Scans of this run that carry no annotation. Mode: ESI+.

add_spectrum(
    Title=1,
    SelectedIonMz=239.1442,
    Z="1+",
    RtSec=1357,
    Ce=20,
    peak_list=[(42.7993,0.03),(45.0328,1.00),(45.5738,0.03),(50.1325,0.03),(53.3531,0.03),(73.3848,0.03),(76.2560,0.03),(80.4488,0.03),(201.5426,0.03),(210.8769,0.03),(221.2961,0.03)]
)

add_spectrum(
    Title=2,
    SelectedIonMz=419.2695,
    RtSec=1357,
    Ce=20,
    peak_list=[(49.0236,0.07),(77.0045,0.40),(81.0477,0.07),(152.1139,0.07),(161.0539,0.07),(178.1942,0.07),(212.9957,0.07),(218.8945,0.07),(234.9030,0.39),(288.8628,0.07),(327.7189,0.07),(355.1140,0.07),(361.4088,0.07),(379.7549,0.07),(419.2706,1.00)]
)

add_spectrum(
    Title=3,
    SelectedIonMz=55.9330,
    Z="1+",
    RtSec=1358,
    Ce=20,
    peak_list=[(48.9015,0.26),(55.9336,1.00)]
)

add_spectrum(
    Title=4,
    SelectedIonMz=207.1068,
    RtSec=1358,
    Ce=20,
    peak_list=[(40.9692,1.00),(48.0273,0.31),(89.9742,0.31),(150.9260,0.31),(179.0681,0.31),(181.0252,0.31),(197.1753,0.31)]
)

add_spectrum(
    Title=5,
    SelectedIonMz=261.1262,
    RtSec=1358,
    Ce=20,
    peak_list=[(41.0422,1.00),(55.9428,0.18),(72.0804,0.76),(102.9447,0.74),(107.9489,0.18),(155.9939,0.94),(166.0082,0.18),(184.2367,0.18),(207.0192,0.18),(238.1400,0.18),(261.1248,0.74)]
)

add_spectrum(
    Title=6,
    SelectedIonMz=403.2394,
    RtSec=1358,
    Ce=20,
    peak_list=[(67.0530,0.53),(143.8248,0.10),(197.8228,0.48),(250.9592,0.10),(252.8314,0.20),(310.7448,0.10),(327.0620,0.10),(333.2935,0.10),(348.8568,0.10),(369.3401,0.10),(385.1308,0.10),(403.2386,1.00)]
)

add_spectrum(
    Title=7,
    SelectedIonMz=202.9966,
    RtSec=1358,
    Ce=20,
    peak_list=[(72.9369,1.00),(84.9595,0.56),(108.1058,0.12),(111.9869,0.12),(112.1233,0.12),(157.0618,0.12),(165.9878,0.71),(184.7961,0.12)]
)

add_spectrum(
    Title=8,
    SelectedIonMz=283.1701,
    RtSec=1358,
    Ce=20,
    peak_list=[(44.0126,0.72),(45.0323,1.00),(45.2836,0.13),(46.0642,0.81),(47.9315,0.13),(49.0412,0.13),(54.9806,0.13),(60.2744,0.13),(67.0523,0.48),(67.8738,0.13),(92.8412,0.13),(96.6227,0.13),(113.9179,0.13),(137.1317,0.93),(170.9346,0.52),(178.9861,0.90)]
)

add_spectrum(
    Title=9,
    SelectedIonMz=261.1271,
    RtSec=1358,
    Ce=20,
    peak_list=[(55.9331,0.49),(56.9465,0.19),(72.9354,0.91),(116.9658,0.40),(130.9945,1.00),(142.0228,0.19),(173.1571,0.19),(180.8899,0.19),(184.9029,0.19),(235.2505,0.19),(236.8587,0.19),(242.7878,0.19)]
)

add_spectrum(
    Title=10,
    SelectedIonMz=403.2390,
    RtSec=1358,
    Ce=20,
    peak_list=[(85.9591,0.17),(98.9746,0.83),(104.9716,0.17),(132.9586,0.17),(142.1259,0.17),(185.1937,0.17),(193.7934,0.49),(261.3223,0.17),(282.0247,0.60),(323.6769,0.17),(335.6852,0.17),(378.8734,0.17),(392.3044,0.17),(400.3898,0.17),(403.2364,1.00)]
)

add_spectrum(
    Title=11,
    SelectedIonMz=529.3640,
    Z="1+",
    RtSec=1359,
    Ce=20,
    peak_list=[(46.9335,0.20),(71.9406,0.20),(111.0276,0.20),(165.8604,0.20),(177.1116,1.00),(186.0845,0.20),(187.8037,0.20),(219.2062,0.20),(250.3023,0.20),(257.9338,0.20),(283.7567,0.20),(315.3610,0.20),(321.9345,0.20),(354.0012,0.20),(356.3412,0.20),(359.1896,0.68),(440.8188,0.52),(529.3666,0.68)]
)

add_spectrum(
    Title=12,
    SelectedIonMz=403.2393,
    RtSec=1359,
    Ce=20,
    peak_list=[(59.0473,0.30),(59.9332,0.07),(149.0226,0.38),(244.1342,0.07),(267.8054,0.07),(267.9036,0.27),(287.8051,0.26),(290.1250,0.07),(296.1744,0.07),(317.1331,0.07),(329.8877,0.07),(347.7507,0.33),(376.7959,0.07),(390.8178,0.07),(399.1391,0.07),(403.2372,1.00)]
)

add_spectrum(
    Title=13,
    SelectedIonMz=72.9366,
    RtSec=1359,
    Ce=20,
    peak_list=[(40.2583,0.07),(41.6199,0.07),(46.9367,0.07),(50.6569,0.07),(55.9335,1.00),(61.0579,0.07),(70.0390,0.07),(70.9495,0.07),(72.9368,0.31)]
)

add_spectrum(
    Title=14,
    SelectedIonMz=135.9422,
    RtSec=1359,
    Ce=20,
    peak_list=[(41.3233,0.27),(42.7664,0.27),(49.7593,0.27),(54.7920,0.27),(55.2876,0.27),(60.5358,0.27),(64.3734,0.27),(85.9456,1.00),(102.1057,0.27),(105.1939,0.27)]
)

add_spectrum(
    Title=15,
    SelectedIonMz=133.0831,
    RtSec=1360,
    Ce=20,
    peak_list=[(42.9991,1.00),(44.2446,0.27),(47.3911,0.27),(48.5669,0.27),(52.8983,0.27),(54.7397,0.27),(60.1670,0.27),(63.6491,0.27),(71.4907,0.27),(74.2247,0.27),(84.1559,0.27),(91.7781,0.27),(100.7192,0.27),(108.4034,0.27),(110.8488,0.27),(112.4197,0.27)]
)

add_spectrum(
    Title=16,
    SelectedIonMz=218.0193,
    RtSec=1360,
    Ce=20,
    peak_list=[(40.9857,0.47),(43.0534,0.44),(55.0174,0.27),(55.9336,0.29),(56.9416,0.77),(59.0472,0.61),(70.9586,0.38),(74.9523,0.28),(90.9446,0.31),(100.9637,0.37),(102.9521,0.27),(114.9552,0.32),(114.9840,0.48),(117.9335,0.35),(118.9410,0.32),(158.9695,1.00)]
)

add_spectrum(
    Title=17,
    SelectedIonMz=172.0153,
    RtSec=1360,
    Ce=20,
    peak_list=[(55.9333,1.00),(71.9271,0.96),(77.9147,0.19),(77.9785,0.19),(150.0353,0.19),(158.8118,0.19)]
)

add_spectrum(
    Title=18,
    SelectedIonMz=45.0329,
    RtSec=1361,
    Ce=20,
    peak_list=[(44.0147,1.00)]
)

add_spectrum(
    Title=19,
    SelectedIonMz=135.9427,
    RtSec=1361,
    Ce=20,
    peak_list=[(43.9440,1.00),(47.0391,1.00),(58.9601,1.00),(86.9997,1.00)]
)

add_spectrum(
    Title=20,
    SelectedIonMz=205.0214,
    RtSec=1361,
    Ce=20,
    peak_list=[(55.9344,0.87),(60.0523,1.00),(98.9871,0.67),(104.9455,0.48),(160.1102,0.96),(183.8785,0.17)]
)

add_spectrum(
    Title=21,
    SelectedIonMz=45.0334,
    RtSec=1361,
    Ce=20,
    peak_list=[(40.1676,1.00),(41.9806,1.00)]
)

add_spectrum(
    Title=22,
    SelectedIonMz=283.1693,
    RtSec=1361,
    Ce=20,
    peak_list=[(43.0528,0.45),(45.0326,1.00),(55.0178,0.32),(55.0527,0.66),(55.9334,0.27),(69.0680,0.22),(92.9745,0.35),(107.0865,0.25),(112.1170,0.27),(135.0966,0.25),(137.9895,0.20),(209.4913,0.32),(247.2379,0.21),(256.2578,0.35)]
)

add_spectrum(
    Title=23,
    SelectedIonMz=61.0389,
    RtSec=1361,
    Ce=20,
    peak_list=[(48.6458,1.00)]
)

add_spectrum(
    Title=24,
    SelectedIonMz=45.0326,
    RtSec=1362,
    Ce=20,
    peak_list=[(42.4709,1.00)]
)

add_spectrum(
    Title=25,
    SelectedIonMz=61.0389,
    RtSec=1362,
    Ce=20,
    peak_list=[(61.3259,1.00)]
)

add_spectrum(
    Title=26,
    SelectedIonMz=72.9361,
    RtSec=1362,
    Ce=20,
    peak_list=[(43.8587,0.32),(51.3483,0.32),(55.9323,1.00),(56.3573,0.32),(65.1704,0.32)]
)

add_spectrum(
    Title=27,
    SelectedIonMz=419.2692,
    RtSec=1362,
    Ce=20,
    peak_list=[(60.0111,0.05),(86.0305,0.05),(116.9031,0.05),(163.8746,0.05),(167.8256,0.05),(194.1239,0.05),(198.8518,0.05),(219.8692,0.17),(235.9718,0.05),(239.2327,0.05),(244.2124,0.27),(252.1108,0.05),(275.8552,0.13),(335.1703,0.24),(351.9342,0.05),(352.9846,0.05),(354.1372,0.05),(419.2708,1.00)]
)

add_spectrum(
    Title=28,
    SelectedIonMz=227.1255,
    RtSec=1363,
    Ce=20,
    peak_list=[(45.9055,0.12),(53.0380,0.56),(55.9368,1.00),(61.0284,0.12),(94.0692,0.94),(116.8351,0.12),(116.9898,0.12),(132.0612,0.12),(171.8360,0.12),(196.2517,0.12)]
)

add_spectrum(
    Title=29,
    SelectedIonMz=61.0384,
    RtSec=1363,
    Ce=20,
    peak_list=[(48.0425,1.00),(50.8719,1.00),(56.0557,1.00)]
)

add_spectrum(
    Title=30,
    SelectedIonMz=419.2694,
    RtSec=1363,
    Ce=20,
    peak_list=[(60.0501,0.12),(241.8801,0.12),(249.2565,0.12),(256.7891,0.12),(297.0190,0.12),(307.2133,0.43),(317.1331,0.12),(320.7259,0.12),(333.0927,0.12),(342.0154,0.12),(401.0253,0.12),(410.9565,0.12),(419.2729,1.00)]
)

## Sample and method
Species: Homo sapiens
Mass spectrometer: Bruker TIMS tof MS
Preparation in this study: Urine centrifuged, passed through 10 kDa FASP membrane (filtrate and residue collected) or left untreated, water-diluted; reversed-phase C18 LC, Bruker timsTOF/QTOF, positive mode, auto-MS/MS.
Sample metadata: material: urine; extract: untreated raw urine; chromatography: Reversed phase; Bruker Intensity Solo 1.8 C18-2 (2.1 × 100 mm 1.8 μm 90 Å); factor: Metabolite peak Area; sample source: Urine
Title: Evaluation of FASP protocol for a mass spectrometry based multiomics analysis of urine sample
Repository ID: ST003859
